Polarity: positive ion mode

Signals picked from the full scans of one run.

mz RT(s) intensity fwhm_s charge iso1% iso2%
330.072 348 3.3e1 3 - - -
154.987 348 8.9e0 6 - - -
143.959 349 9.1e0 5 - - -
580.122 350 2.0e1 4 - - -
557.156 350 3.9e1 3 - - -
141.957 351 4.1e1 10 - - -
169.978 352 2.1e1 9 - - -
219.103 352 1.8e1 5 - - -
227.019 352 1.4e1 4 - - -
237.954 354 4.2e1 4 - - -
102.029 354 9.1e0 8 - - -
100.505 355 1.7e1 4 - - -
139.039 355 2.9e1 4 - - -
233.980 355 1.8e1 3 - - -
114.967 355 1.3e1 6 - - -
115.960 355 1.3e1 6 - - -
112.959 356 1.8e1 5 - - -
110.016 356 1.8e1 19 - - -
689.182 357 1.7e1 5 - - -
171.990 357 1.2e1 3 - - -
102.011 358 8.7e0 7 - - -
157.998 359 1.3e1 8 - - -
1461.446 360 6.6e1 3 - - -
186.956 360 4.6e1 7 - - -
1707.895 360 2.1e1 5 - - -
114.971 360 1.1e1 5 - - -
1571.756 360 9.1e0 3 - - -
700.192 362 2.3e1 4 - - -
115.964 363 1.9e1 16 - - -
1704.752 364 1.0e1 4 - - -
699.188 365 4.5e1 6 - - -
775.200 365 3.1e1 5 - - -
659.188 365 1.8e1 4 - - -
128.951 365 6.2e1 37 - - -
117.931 366 8.1e0 10 - - -
141.957 366 4.1e1 8 - - -
143.953 366 1.2e1 10 - - -
159.958 367 1.6e1 4 - - -
112.957 367 1.7e1 8 - - -
171.987 367 1.4e1 4 - - -
145.929 368 2.2e1 10 - - -
393.078 368 1.5e1 4 - - -
258.885 368 8.1e0 3 - - -
829.264 368 1.2e1 6 - - -
479.127 368 8.1e0 2 - - -
186.955 369 5.3e1 19 - - -
128.949 371 6.8e1 18 - - -
113.963 371 6.2e1 95 - - -
111.979 371 1.8e1 5 - - -
100.508 372 1.8e1 7 - - -
114.969 372 1.7e1 4 - - -
159.960 372 1.5e1 9 - - -
110.018 373 1.9e1 4 - - -
111.517 375 8.1e0 8 - - -
156.962 376 1.4e1 6 - - -
110.016 376 1.9e1 4 - - -
117.935 377 1.0e1 3 - - -
161.130 378 1.2e1 6 - - -
430.128 379 4.1e1 6 - - -
112.958 379 1.7e1 5 - - -
158.002 380 1.5e1 6 - - -
182.970 380 1.4e1 4 - - -
114.967 380 1.2e1 4 - - -
139.985 380 1.2e1 8 - - -
111.987 380 2.7e1 4 - - -
481.311 382 1.5e1 3 - - -
301.244 383 1.0e1 4 - - -
801.216 384 5.1e1 6 - - -
478.146 384 1.9e1 4 - - -
177.052 384 1.3e1 5 - - -
797.275 384 1.9e1 3 - - -
803.233 385 1.3e1 4 - - -
559.165 385 1.1e1 5 - - -
796.257 385 5.4e1 7 - - -
873.167 385 2.8e1 4 - - -
111.517 386 1.0e1 3 - - -
145.929 386 1.6e1 4 - - -
111.981 387 2.5e1 8 - - -
114.971 387 1.2e1 6 - - -
171.990 389 1.6e1 3 - - -
130.003 390 8.6e0 2 - - -
729.208 390 1.6e1 4 - - -
110.015 391 2.2e1 12 - - -
115.960 391 2.0e1 5 - - -
169.971 391 1.6e1 7 - - -
112.015 391 3.1e1 14 - - -
158.000 391 1.8e1 9 - - -
114.967 392 1.6e1 8 - - -
128.951 393 6.8e1 9 - - -
143.958 393 1.2e1 5 - - -
111.984 393 2.7e1 8 - - -
110.018 394 2.0e1 7 - - -
171.985 394 1.3e1 4 - - -
241.884 395 1.3e1 12 - - -
159.962 396 1.6e1 5 - - -
154.985 396 1.6e1 9 - - -
100.507 397 1.6e1 25 - - -
315.230 397 1.3e1 5 - - -
800.292 398 1.5e1 4 - - -
143.954 398 1.2e1 3 - - -
